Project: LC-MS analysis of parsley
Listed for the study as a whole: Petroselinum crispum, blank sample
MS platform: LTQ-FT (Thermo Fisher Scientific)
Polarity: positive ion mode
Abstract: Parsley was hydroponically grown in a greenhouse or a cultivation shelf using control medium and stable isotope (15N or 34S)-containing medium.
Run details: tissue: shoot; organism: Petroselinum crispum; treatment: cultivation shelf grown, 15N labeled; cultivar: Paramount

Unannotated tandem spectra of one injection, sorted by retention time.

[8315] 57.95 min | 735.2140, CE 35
271.0847|999
272.0858|734
520.1392|629
521.1602|317
519.1813|289
273.0154|181
650.1819|85
651.1927|65
488.2126|55
476.2101|50
719.2800|40
434.1655|39
433.1865|33
489.3352|27
718.1924|24
475.1340|22
435.1884|22
487.2649|20
313.2082|18
477.3309|18
502.1562|15
649.1843|14

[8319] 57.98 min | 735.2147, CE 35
271.1407|999
272.1219|691
520.1573|669
519.2162|323
521.1412|165
650.2086|132
273.1739|111
488.3213|62
476.2418|42
434.2015|37
651.2608|33
718.2498|32
487.2778|30
433.2830|29
692.2275|25
475.1653|23
502.1846|21
314.2025|16
470.2390|15
501.2814|14
313.2701|14
489.2818|13

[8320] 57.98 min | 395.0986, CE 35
146.9182|999
377.1210|180
291.2005|117
231.0255|111
119.0192|53
165.0094|45
126.9941|30
213.0157|18
273.1238|15
351.3216|11

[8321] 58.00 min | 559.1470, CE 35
395.0068|999
541.4011|828
396.0912|685
515.2546|629
542.9548|403
287.1525|210
532.7800|199
311.1596|193
550.8911|175
540.7908|170
209.1582|168
409.4955|150
225.0347|144
531.7238|138
408.2723|130
478.2064|125
230.9050|119
407.1953|118
432.9983|100
542.0124|99
524.7480|95
335.3096|95

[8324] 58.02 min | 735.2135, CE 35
271.1361|999
272.1234|736
520.2014|694
519.1747|341
521.2729|150
650.1683|109
273.1102|107
488.2462|58
434.1339|41
476.1708|36
718.2300|30
651.1509|30
502.2595|28
433.2296|28
649.3926|27
487.2819|26
475.1764|25
692.1387|22
313.1702|22
719.3564|15
477.2117|15
489.3557|12

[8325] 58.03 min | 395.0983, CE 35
146.9291|999
377.2853|144
291.0844|122
231.0497|98
118.9094|53
165.0258|49
126.9015|40
212.9045|28
351.2847|17
273.0449|13
359.1617|11

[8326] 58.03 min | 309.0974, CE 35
147.0031|999
291.2278|785
290.3453|115
273.2773|113
213.1100|102
300.2444|75
263.1650|69
265.2800|54
221.1360|48
205.9846|45
249.1917|45
267.2823|42
203.1013|40
183.1442|38
164.9517|35
205.1125|33
251.2716|30
134.8772|22
281.2396|20
268.0799|19
204.2032|18
117.0115|18

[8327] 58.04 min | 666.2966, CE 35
634.3807|999
633.3041|189
508.2776|154
509.2761|138
616.3752|135
647.2338|108
648.3198|90
494.1121|88
450.2817|75
630.3965|59
476.2784|55
507.3096|51
590.3521|47
598.4321|40
615.2872|34
606.3826|29
451.3415|22
510.2662|20
574.3439|20
495.2867|19
477.2611|18
629.4377|15

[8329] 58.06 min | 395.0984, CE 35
146.9889|999
377.1980|157
291.0893|116
231.0945|96
165.0237|46
118.9803|44
273.0453|26
126.9872|25
212.9833|12

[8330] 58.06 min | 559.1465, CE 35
541.4103|999
394.8787|943
396.1214|580
515.5140|299
550.4874|294
516.3250|268
526.9106|211
542.2442|205
469.4117|201
437.2831|192
271.0575|187
377.0699|180
428.2530|155
230.9891|155
487.2925|145
505.4579|134
472.7872|124
543.2901|109
523.4620|103
381.2147|99
431.3736|98
511.1923|88

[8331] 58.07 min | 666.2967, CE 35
634.3139|999
633.4730|241
508.3083|144
616.3909|141
509.2938|129
647.2642|110
450.2221|99
648.2267|90
494.1091|71
630.4091|69
590.2109|66
507.3960|64
476.2279|57
598.2089|53
615.4516|38
451.2973|32
606.3400|32
510.3270|27
495.1967|24
629.4673|23
403.2238|20
574.3652|19

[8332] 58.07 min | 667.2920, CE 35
637.2890|999
619.3703|120
511.2899|109
636.2690|101
633.3053|86
497.1285|82
651.2495|73
510.4047|68
453.3057|51
593.1960|47
479.3298|42
609.1995|41
601.2313|37
635.3324|36
452.2970|36
478.2459|33
577.3212|31
496.0852|28
509.3646|27
405.2891|21
451.2682|18
404.2748|17

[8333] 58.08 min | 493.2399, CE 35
475.2459|999
271.0549|213
311.1495|169
353.3110|143
385.2622|127
148.9894|114
221.0667|107
202.9457|95
387.1721|91
403.2202|72
255.2034|61
331.0716|57
170.9295|57
457.3460|51
303.3323|37
377.3419|36
419.2509|34
461.3861|34
475.8961|30
151.0675|27
217.0729|23
231.1995|22

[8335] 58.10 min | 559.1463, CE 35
541.3817|999
394.9323|636
396.1792|238
523.4389|199
543.6110|155
515.1827|112
397.3939|101
499.3930|88
273.2890|86
455.3578|85
551.2811|82
389.1984|76
229.0912|74
367.0697|68
369.1902|67
364.0081|65
231.0639|58
542.5676|57
311.2520|56
477.1232|52
524.1933|49
546.3918|46

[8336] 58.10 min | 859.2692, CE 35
519.1329|999
271.1478|658
611.3453|92
433.1618|85
520.1993|45
841.2232|23
501.1382|23
475.2173|22
349.1266|20
840.2670|20
313.1148|18
561.1616|13
593.2482|12
323.1414|12
272.1480|10
287.1030|10

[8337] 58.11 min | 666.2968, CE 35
634.3006|999
633.3542|167
508.2412|143
616.3826|138
509.2664|113
648.3503|89
647.2688|87
630.2761|84
450.2906|83
494.0923|70
507.3469|48
590.3831|40
476.2645|39
615.4757|36
598.3608|32
510.3434|32
451.3707|24
495.1929|22
574.2187|21
606.4539|20
403.1614|18
477.3532|16

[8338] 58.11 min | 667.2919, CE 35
637.3752|999
636.3349|577
635.7039|163
619.3613|150
510.2131|149
511.3081|124
633.2709|85
496.1078|82
452.2387|80
618.2866|80
651.3797|70
453.2819|68
478.2014|62
632.2675|62
497.2412|56
509.2535|55
479.2668|46
601.3736|42
600.2779|35
404.2805|34
593.4199|34
451.1110|32

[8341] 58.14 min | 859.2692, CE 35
519.1685|999
271.0967|613
433.1542|85
611.2499|76
272.1329|30
520.2910|23
841.3209|22
349.1451|22
593.2968|19
475.1558|19
501.0654|15
313.1187|14
367.1955|10

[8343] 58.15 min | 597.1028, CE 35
223.1969|999
553.2036|915
433.0818|914
579.2463|267
381.0310|223
578.3691|168
389.2263|158
363.0973|142
511.1717|117
451.2198|77
208.0604|67
289.1599|65
271.1394|58
181.0114|46
224.2006|45
382.0592|43
301.1390|42
192.9728|39
588.1636|39
224.8450|34
464.1573|33
400.0828|30

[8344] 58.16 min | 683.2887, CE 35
665.3305|999
651.4566|663
664.5995|553
647.2826|447
650.7894|249
301.2015|212
633.2939|205
302.1814|170
551.2219|150
629.3798|143
533.3274|142
615.2025|125
550.1730|100
525.3271|94
513.2909|92
437.3150|85
481.3048|84
303.0558|79
343.2703|70
632.0421|70
511.1917|68
311.2038|66

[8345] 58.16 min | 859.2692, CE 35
519.1605|999
271.0261|613
520.1313|127
433.1110|92
611.3169|84
272.1493|46
475.2326|23
313.1696|15
501.1697|15
349.2252|14
841.1787|14
612.2504|13
773.3032|12
561.1689|12
434.2247|11

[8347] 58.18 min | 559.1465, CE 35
395.0394|999
541.4133|373
230.9210|239
540.6785|126
376.9335|115
549.3250|94
512.0020|80
425.2720|76
523.3210|70
550.3951|63
272.8667|62
515.0336|61
508.4191|43
527.2053|41
293.1881|39
514.0158|39
534.4579|34
355.4189|32
544.0362|31
528.2224|31
533.6232|31
311.2372|30

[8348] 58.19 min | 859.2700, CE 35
519.1617|999
271.0702|650
433.1580|83
611.2601|70
520.2462|45
841.2789|32
272.1248|24
475.1917|23
313.1388|20
501.1354|20
773.2999|16
593.3174|16
349.2203|14
840.3577|12
561.0072|11

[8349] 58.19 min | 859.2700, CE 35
519.1667|999
271.0948|561
520.1973|137
611.2259|74
433.1713|68
272.1956|50
841.3710|27
475.1940|26
313.2083|24
612.2101|16
593.3951|14
501.2413|12
727.2758|12
773.2809|10

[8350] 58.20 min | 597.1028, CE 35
553.1700|999
433.1766|897
223.2220|579
389.1802|204
578.4459|184
579.4582|165
380.9946|86
511.2866|83
301.1143|70
565.6605|69
302.1698|68
451.1837|59
507.0057|51
581.2955|46
289.2252|42
534.3336|42
498.2473|34
561.3537|28
482.4221|27
463.3327|27
311.2137|26
422.2718|26

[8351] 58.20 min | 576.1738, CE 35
395.1017|999
557.3685|580
558.4294|307
532.4092|154
531.4732|133
433.1909|121
554.6458|108
509.4500|95
539.4721|77
544.2098|63
494.1995|63
321.1836|62
528.8394|61
491.2230|58
538.6950|55
519.1014|55
560.4626|55
411.4051|52
327.3563|47
501.5493|44
548.8038|36
408.2499|36

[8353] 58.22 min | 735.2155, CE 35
271.1049|999
519.1649|548
649.1530|77
487.3149|46
433.1434|45
475.1911|37
717.2379|23
501.1820|15
313.1800|15
691.2834|13

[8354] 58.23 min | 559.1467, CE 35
394.9854|999
231.0730|237
541.3289|223
540.5444|76
359.2300|75
377.0788|56
293.2612|44
421.3529|42
393.3705|42
484.1876|35
283.1854|34
399.2748|31
477.2230|30
311.2763|27
458.4229|26
300.2115|25
229.0638|25
385.4374|24
515.0867|22
471.3402|22
325.1881|21
212.8344|21

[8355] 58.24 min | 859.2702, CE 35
519.1526|999
271.0868|606
520.1517|188
433.1447|76
272.1433|65
611.3150|65
501.1360|31
841.2843|29
727.2220|19
475.2573|18
612.3663|17
561.1907|17
313.2289|16
349.2188|12
772.8442|10

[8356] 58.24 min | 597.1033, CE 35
553.0742|999
433.0917|950
578.3793|301
579.2209|281
511.2407|211
223.1792|179
271.1119|83
301.9545|82
569.8506|76
389.1045|71
405.1955|71
464.2587|61
565.3022|59
537.3605|55
515.8734|48
417.4050|47
300.9924|38
518.2015|35
341.0958|31
498.3327|29
393.4748|26
299.0646|24

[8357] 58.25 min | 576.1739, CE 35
395.0323|999
557.2175|326
558.3016|303
561.5508|100
567.5483|98
532.3782|86
541.3802|84
513.3007|83
327.2311|72
543.2121|70
491.3778|63
413.3694|56
530.7410|56
509.9766|54
516.7615|54
379.2155|54
531.4505|53
539.6906|52
256.1304|47
300.9239|45
559.1976|44
540.3762|42

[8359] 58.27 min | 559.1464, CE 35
394.9006|999
541.3408|348
231.0012|270
540.3923|167
515.2512|149
549.8476|103
273.1813|96
526.1595|87
413.3674|87
359.2413|76
437.4762|68
501.2261|66
377.2159|64
332.9101|59
477.4412|55
331.1292|53
373.0588|49
305.3226|47
348.9759|47
317.3375|40
361.1248|36
379.2587|35

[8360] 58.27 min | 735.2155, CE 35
271.0591|999
519.1508|566
649.2888|73
487.2887|54
433.1656|51
475.2244|31
717.2549|22
501.1279|18
313.1011|17
691.3101|12
648.6886|11

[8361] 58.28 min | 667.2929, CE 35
635.3777|999
509.2795|196
634.4042|179
617.2700|139
495.1562|103
451.3632|92
649.3271|73
631.3694|65
477.2887|63
591.3167|55
599.2657|50
403.2316|41
630.7164|32
607.1688|30
508.4304|28
616.4041|27
648.3243|25
373.2621|20
517.2227|19
575.2328|18
494.1817|14
301.2599|11

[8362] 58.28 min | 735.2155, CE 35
271.0947|999
519.1621|585
272.1561|111
520.2729|99
649.1422|81
487.2180|53
475.1616|39
433.0861|35
501.2151|20
717.2250|18
650.2242|18
488.2618|15
313.1639|14
691.2051|12
216.9954|11

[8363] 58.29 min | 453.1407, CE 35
146.9873|999
435.2569|486
351.2073|243
309.1505|195
291.1027|181
349.1679|87
165.0999|85
417.0751|60
230.9516|60
257.1753|56
391.2175|52
313.1080|50
255.2296|45
372.8853|43
437.5177|39
186.9383|39
357.4009|37
271.0175|33
252.7546|31
213.0627|31
335.0355|31
273.0751|29

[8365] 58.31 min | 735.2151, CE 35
271.0828|999
519.1431|586
649.1871|90
487.2885|56
433.1531|47
475.1076|34
717.2780|23
501.2755|21
691.4315|16
217.1467|14

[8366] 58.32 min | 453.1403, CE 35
147.0119|999
435.3109|315
351.2778|193
230.9529|127
291.0969|119
187.0480|109
255.0555|71
417.2184|71
313.2628|68
309.1394|47
273.0679|44
270.9770|41
237.1251|40
434.3094|35
307.3681|32
406.7846|30
395.2726|29
399.2657|27
253.1662|27
168.0783|27
436.3884|27
300.2589|25

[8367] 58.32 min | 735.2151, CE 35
271.0967|999
519.1714|600
272.1694|122
520.1882|97
649.1613|80
487.2957|50
433.2646|41
475.2054|36
717.2020|30
650.1456|20
501.1594|18
691.2787|16
216.9970|12
488.3568|12
313.1611|11

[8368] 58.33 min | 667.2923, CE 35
635.3108|999
509.2363|162
451.3848|126
617.4312|101
634.4058|96
495.0967|90
649.3671|85
631.3798|80
477.1796|64
599.3858|63
403.2163|55
591.3732|31
616.7227|31
630.5675|22
648.3157|21
607.3049|21
590.7520|19
508.5876|16
479.3468|14
435.1396|14
623.4070|13
517.2328|12

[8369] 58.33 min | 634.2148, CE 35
618.3281|999
609.3712|757
616.3207|446
615.3071|434
602.3517|412
572.0948|378
617.3709|362
625.3055|263
601.1506|222
556.2166|124
452.4518|124
593.0807|122
598.1680|113
624.6583|111
564.0928|105
503.4399|102
409.3646|85
319.7101|82
589.0508|79
590.4660|74
573.4025|71
513.5457|70

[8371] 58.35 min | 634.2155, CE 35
609.2549|999
618.3940|449
616.3781|360
617.7773|347
615.3928|290
571.7488|186
557.4150|174
556.1445|162
589.3185|156
602.2449|126
564.4034|104
453.0605|99
593.8645|98
592.9359|82
572.4376|75
566.1431|73
625.3676|63
590.5371|56
563.5881|55
568.5400|55
451.8215|51
606.5067|48

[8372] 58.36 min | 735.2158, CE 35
271.0803|999
519.1333|526
520.2145|129
272.1013|115
649.2278|94
487.2263|58
433.1113|48
475.2363|38
717.1815|22
650.2458|18
501.2596|16
488.3203|13
483.0708|12
313.1245|12
217.0796|12
718.2440|12
447.2454|11
476.0820|11

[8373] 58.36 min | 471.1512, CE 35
453.3840|999
427.3487|442
452.5158|352
411.2678|300
322.9995|169
218.0893|169
389.1938|150
438.2751|144
439.3665|138
249.2675|138
295.3546|114
430.3590|100
469.4050|95
448.1711|94
425.3124|88
268.3329|82
443.2647|82
151.1076|75
371.0912|69
325.3535|69
298.2069|69
456.1175|63

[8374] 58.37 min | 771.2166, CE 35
271.0771|999
301.1219|63
752.3292|19
753.3409|11

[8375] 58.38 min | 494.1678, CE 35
330.1981|999
348.2477|373
186.0682|219
312.1853|217
268.1924|175
167.9491|132
345.3013|100
475.4277|98
250.0766|62
294.1579|51
286.1768|46
209.0899|43
204.9386|39
350.3534|32
291.0888|31
146.9045|27
476.2486|25
270.1486|24
149.9644|22
374.1027|22
156.0398|21
169.1308|18

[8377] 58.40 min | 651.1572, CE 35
271.0734|999
519.1394|627
565.2492|61
433.1152|56
475.2473|35
403.1760|22
633.3777|16
501.2479|15
632.6116|11

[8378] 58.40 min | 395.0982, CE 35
146.8983|999
377.1366|184
291.1945|138
231.0494|72
118.9961|63
126.8955|46
165.0704|38
213.1192|13
273.0247|11
384.6778|11

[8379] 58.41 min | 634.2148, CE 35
609.0928|999
618.4547|468
617.7125|396
616.4145|324
615.3499|272
625.2565|245
564.0150|234
602.4290|214
601.3995|159
556.1498|132
593.3973|115
589.4348|112
541.5424|85
545.6345|77
587.4868|61
572.4008|58
557.2053|58
388.2333|52
434.9273|50
571.4412|50
289.0818|47
551.9963|46

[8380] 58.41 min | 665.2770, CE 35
647.3652|999
646.7369|419
615.2866|329
633.4078|220
632.7644|203
541.1859|65
511.3425|54
271.0810|47
631.6333|42
620.9103|39
621.5235|31
272.0961|30
639.5143|29
629.5054|28
509.2186|23
434.2449|23
513.3653|16
507.3564|13
539.4738|12
590.3079|11
273.2315|10
537.6234|10

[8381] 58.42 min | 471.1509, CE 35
453.4417|999
452.3864|489
427.2970|405
317.2213|387
383.2228|270
409.3609|231
397.3234|229
321.3889|229
331.1795|208
426.5128|188
438.3187|177
206.8662|177
341.2634|147
281.2711|146
228.9399|135
150.0730|125
237.0068|125
367.3742|125
313.0029|116
439.7605|115
333.3201|115
364.3527|115

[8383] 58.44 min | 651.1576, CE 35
271.1091|999
519.1483|654
565.1579|65
433.0857|57
475.2407|34
403.1319|23
501.2743|14
633.2839|13
632.5362|12
313.1628|11

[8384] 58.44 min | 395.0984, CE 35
146.9031|999
377.0706|170
291.1546|154
118.9738|51
230.9963|43
165.0099|42
213.0022|18
127.0345|18
359.2658|11
351.2939|10

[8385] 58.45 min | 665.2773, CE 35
647.2242|999
646.3627|295
633.1818|256
615.3848|213
632.1757|70
541.2537|66
621.4837|51
272.0931|38
271.1924|38
511.2556|23
603.3961|23
655.4044|22
629.5417|20
614.7562|20
519.3979|18
508.4321|18
509.3949|16
631.2109|14
588.4487|12
573.5790|10

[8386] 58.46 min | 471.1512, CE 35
453.3280|999
452.3837|182
429.4576|159
218.0061|118
427.4081|114
439.4671|112
442.3899|98
257.0809|89
430.2060|84
283.1419|79
444.8888|71
385.4045|62
382.9908|61
220.9393|61
408.3933|61
292.7334|56
355.2309|51
349.2867|51
330.9229|47
309.1687|47
223.0155|47
234.1454|47

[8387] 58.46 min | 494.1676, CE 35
330.1416|999
348.1375|414
312.1212|230
268.1646|221
186.0790|210
167.9822|128
345.3635|76
350.1882|69
432.3676|51
476.3757|51
475.3174|48
149.9729|46
168.9669|38
205.0555|33
250.2058|30
156.0694|28
146.9327|26
186.9506|25
286.2677|25
294.0404|23
270.0857|21
276.1894|18

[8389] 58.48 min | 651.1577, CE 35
271.0722|999
519.1573|633
565.1537|58
433.1861|47
475.2185|35
403.2834|22
313.1734|12
633.2952|10

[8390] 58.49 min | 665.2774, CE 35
647.3119|999
646.4623|290
633.3514|265
615.4157|213
632.3118|115
541.2265|84
614.8148|72
271.1427|55
509.3708|37
272.1182|28
621.4500|27
511.4446|20
602.3768|19
655.1957|19
603.2985|17
593.3939|14
507.1788|14
273.1340|13
435.2460|13
529.6100|11
305.1980|11

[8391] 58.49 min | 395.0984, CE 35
146.9973|999
377.2892|189
291.1573|117
231.0011|43
118.9789|38
165.0674|32
126.9648|23
213.0856|17

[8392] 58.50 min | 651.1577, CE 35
271.0869|999
519.1594|659
272.0456|216
520.1215|203
565.1140|69
433.1638|51
475.1937|36
403.2205|22
501.1620|17
434.2676|16
607.2134|15
566.2316|15
633.2736|14
476.2664|10

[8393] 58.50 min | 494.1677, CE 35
330.1588|999
348.1987|389
312.1061|226
268.1030|204
185.9989|192
168.1016|118
476.2220|111
350.2294|85
345.2968|57
475.3529|56
286.2542|56
250.0808|44
149.9668|42
432.3310|40
205.0587|38
155.9946|36
270.1725|35
374.2899|35
276.1068|28
294.1276|27
210.0175|27
168.9691|26

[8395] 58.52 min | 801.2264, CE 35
301.0887|999
286.0744|83
258.1194|12
268.0754|11

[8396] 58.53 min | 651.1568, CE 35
271.0745|999
519.1609|597
272.0849|267
520.1659|257
565.1220|65
433.2272|44
566.2565|31
475.2479|27
403.2623|24
434.2123|22
633.2883|19
501.1602|14
476.2476|13
607.1893|13
502.2698|10
